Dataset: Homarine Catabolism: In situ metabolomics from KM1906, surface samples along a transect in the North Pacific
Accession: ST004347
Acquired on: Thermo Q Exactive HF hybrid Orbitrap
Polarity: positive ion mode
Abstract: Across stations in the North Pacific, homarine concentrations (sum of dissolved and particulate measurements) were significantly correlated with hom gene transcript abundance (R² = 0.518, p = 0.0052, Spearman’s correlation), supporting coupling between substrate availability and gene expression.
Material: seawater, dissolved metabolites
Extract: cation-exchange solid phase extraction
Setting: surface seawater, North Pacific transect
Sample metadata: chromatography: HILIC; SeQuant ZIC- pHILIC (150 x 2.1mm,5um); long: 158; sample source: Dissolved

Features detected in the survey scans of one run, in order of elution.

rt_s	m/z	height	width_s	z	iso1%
192	240.171	1.5e4	11	-	-
193	113.071	3.3e4	61	-	-
193	184.038	2.1e4	85	-	-
193	438.380	1.6e4	29	-	-
193	262.238	1.5e4	23	-	-
194	482.406	1.5e4	26	-	-
195	275.278	1.5e4	16	-	-
196	131.163	3.5e4	23	-	-
196	493.328	2.6e4	64	-	-
196	382.131	2.3e4	50	-	-
196	195.077	1.8e4	16	-	-
197	297.042	2.0e4	48	-	-
197	158.081	1.5e4	17	-	-
198	216.095	3.8e4	100	-	-
198	356.280	1.8e4	56	-	-
198	460.270	1.5e4	23	-	-
198	343.154	1.5e4	15	-	-
199	304.176	1.5e4	14	-	-
200	104.108	1.7e4	140	-	-
200	196.081	1.6e4	14	-	-
201	181.015	1.7e4	25	-	-
202	156.991	2.1e4	148	-	-
202	117.066	1.6e4	37	-	-
202	384.146	1.7e4	28	-	-
203	88.022	1.7e4	12	-	-
204	189.149	1.8e4	32	-	-
204	160.023	1.5e4	24	-	-
205	88.096	1.8e4	31	-	-
205	104.037	1.6e4	51	-	-
207	173.129	1.9e4	11	-	-
207	105.034	1.5e4	22	-	-
208	278.903	2.4e4	32	-	-
208	709.516	1.8e4	54	-	-
208	148.035	1.6e4	6	-	-
208	144.102	1.5e4	18	-	-
209	342.108	4.5e4	274	-	-
209	93.071	1.5e4	12	-	-
210	96.056	6.7e4	13	-	-
210	85.052	6.5e4	8	-	-
210	107.061	5.0e4	19	-	-
210	84.056	4.5e4	11	-	-
210	70.041	2.3e4	14	-	-
210	180.102	2.0e4	32	-	-
210	136.062	2.0e4	17	-	-
210	115.087	2.0e4	9	-	-
210	120.081	2.0e4	19	-	-
210	153.077	1.9e4	48	-	-
210	212.165	1.9e4	18	-	-
210	136.076	1.8e4	36	-	-
210	399.347	1.5e4	26	-	-
210	128.082	1.5e4	27	-	-
211	69.045	4.5e4	10	-	-
211	144.081	2.4e4	18	-	-
211	256.059	2.1e4	29	-	-
211	316.285	1.9e4	135	-	-
211	150.128	1.8e4	33	-	-
211	282.280	1.6e4	9	-	-
212	141.114	7.2e4	16	-	-
212	145.097	2.3e4	31	-	-
212	84.045	2.0e4	52	-	-
212	134.097	1.9e4	7	-	-
212	102.055	1.6e4	23	-	-
212	234.918	1.5e4	16	-	-
213	318.301	1.8e4	45	-	-
213	73.040	1.7e4	30	-	-
213	185.092	1.6e4	21	-	-
213	220.170	1.6e4	7	-	-
214	150.113	5.2e4	22	-	-
214	199.170	3.4e4	132	-	-
214	208.170	2.6e4	67	-	-
214	71.050	2.1e4	14	-	-
214	259.170	1.9e4	10	-	-
215	437.346	1.7e4	17	-	-
215	185.184	1.6e4	22	-	-
215	300.169	1.5e4	17	-	-
216	411.109	2.2e4	19	-	-
216	209.092	1.6e4	6	-	-
217	130.006	2.6e4	17	-	-
217	197.129	2.1e4	19	-	-
217	141.066	2.0e4	40	-	-
217	101.080	1.7e4	45	-	-
217	288.254	1.7e4	35	-	-
217	212.165	1.5e4	7	-	-
217	178.108	1.5e4	6	-	-
218	275.278	1.7e4	21	-	-
218	115.076	1.7e4	42	-	-
218	122.024	6.6e4	21	-	-
218	152.128	1.9e4	33	-	-
218	218.937	1.9e4	75	-	-
218	189.149	1.6e4	9	-	-
219	318.028	3.7e4	148	-	-
219	278.203	1.5e4	16	-	-
219	151.087	1.5e4	6	-	-
219	264.160	1.5e4	19	-	-
220	126.066	2.5e4	25	-	-
220	382.130	1.8e4	25	-	-
220	222.113	1.6e4	13	-	-
220	86.084	1.6e4	20	-	-
221	366.052	2.5e4	24	-	-
221	521.359	2.2e4	80	-	-
221	60.058	1.8e4	121	-	-
221	163.050	1.7e4	33	-	-
221	228.123	1.6e4	32	-	-
222	246.134	2.5e4	37	-	-
222	213.065	2.3e4	87	-	-
222	128.144	2.0e4	20	-	-
222	246.243	1.8e4	67	-	-
222	384.146	1.5e4	17	-	-
223	172.133	1.7e4	8	-	-
223	230.085	1.5e4	21	-	-
224	460.270	1.7e4	31	-	-
224	198.113	1.6e4	10	-	-
224	202.144	1.6e4	48	-	-
224	150.092	1.6e4	13	-	-
224	185.117	1.5e4	34	-	-
225	158.097	1.9e4	73	-	-
225	302.306	1.6e4	25	-	-
226	141.114	7.6e4	12	-	-
226	127.051	6.6e4	21	-	-
226	142.004	1.8e4	43	-	-
226	139.112	1.8e4	7	-	-
226	139.061	1.5e4	12	-	-
227	159.999	5.4e4	20	-	-
227	95.019	1.9e4	18	-	-
227	158.081	1.9e4	37	-	-
227	111.044	1.8e4	26	-	-
227	101.080	1.6e4	7	-	-
227	275.176	1.5e4	15	-	-
227	394.353	1.5e4	30	-	-
227	399.395	1.5e4	9	-	-
228	313.996	5.5e4	132	-	-
228	121.040	3.9e4	35	-	-
228	99.068	2.5e4	20	-	-
229	128.071	2.7e4	31	-	-
229	136.040	1.9e4	7	-	-
229	170.154	1.8e4	117	-	-
229	149.014	1.7e4	29	-	-
230	474.894	3.1e4	47	-	-
230	233.186	2.9e4	23	-	-
230	209.013	1.8e4	94	-	-
230	160.023	1.6e4	13	-	-
230	447.347	1.5e4	12	-	-
230	153.128	1.5e4	24	-	-
230	195.077	1.5e4	26	-	-
230	105.034	1.5e4	10	-	-
230	211.200	1.4e4	35	-	-
231	315.301	4.4e4	47	-	-
231	117.042	2.2e4	18	-	-
231	425.267	1.7e4	68	-	-
232	138.066	3.3e4	49	-	-
232	399.891	2.3e4	29	-	-
232	322.911	1.8e4	143	-	-
232	130.065	1.6e4	17	-	-
232	304.176	1.6e4	7	-	-
233	273.254	2.1e4	21	-	-
233	173.129	1.8e4	41	-	-
233	112.112	1.7e4	51	-	-
233	184.083	1.5e4	9	-	-
234	142.086	2.1e4	69	-	-
234	261.144	1.8e4	27	-	-
234	552.872	1.7e4	20	-	-
234	316.189	1.6e4	21	-	-
234	367.332	1.5e4	6	-	-
236	182.118	4.4e4	13	-	-
236	258.279	1.7e4	15	-	-
237	382.877	2.1e4	75	-	-
238	160.097	2.6e4	57	-	-
238	88.096	1.8e4	75	-	-
238	65.027	1.6e4	76	-	-
239	211.170	1.6e4	15	-	-
239	226.108	1.5e4	8	-	-
240	72.045	1.9e4	26	-	-
240	198.149	1.8e4	61	-	-
240	173.092	1.8e4	11	-	-
240	234.918	1.5e4	39	-	-
240	172.133	1.4e4	10	-	-
241	239.128	1.7e4	21	-	-
242	110.061	6.4e4	42	-	-
242	218.212	2.0e4	87	-	-
242	184.108	1.6e4	14	-	-
242	202.217	1.4e4	19	-	-
243	146.081	6.2e4	30	-	-
243	358.234	1.9e4	50	-	-
244	338.056	4.5e4	12	-	-
244	383.114	2.6e4	9	-	-
244	165.066	2.4e4	43	-	-
244	105.034	1.6e4	63	-	-
244	140.046	3.6e4	23	-	-
244	160.133	1.9e4	43	-	-
244	225.123	1.5e4	35	-	-
245	234.186	3.4e4	173	-	-
245	158.097	1.8e4	13	-	-
245	139.112	1.7e4	15	-	-
247	115.087	2.2e4	46	-	-
247	167.082	1.7e4	6	-	-
247	151.092	1.5e4	6	-	-
247	384.145	1.5e4	11	-	-
250	141.091	1.8e4	14	-	-
251	340.349	1.6e4	105	-	-
251	210.029	1.5e4	16	-	-
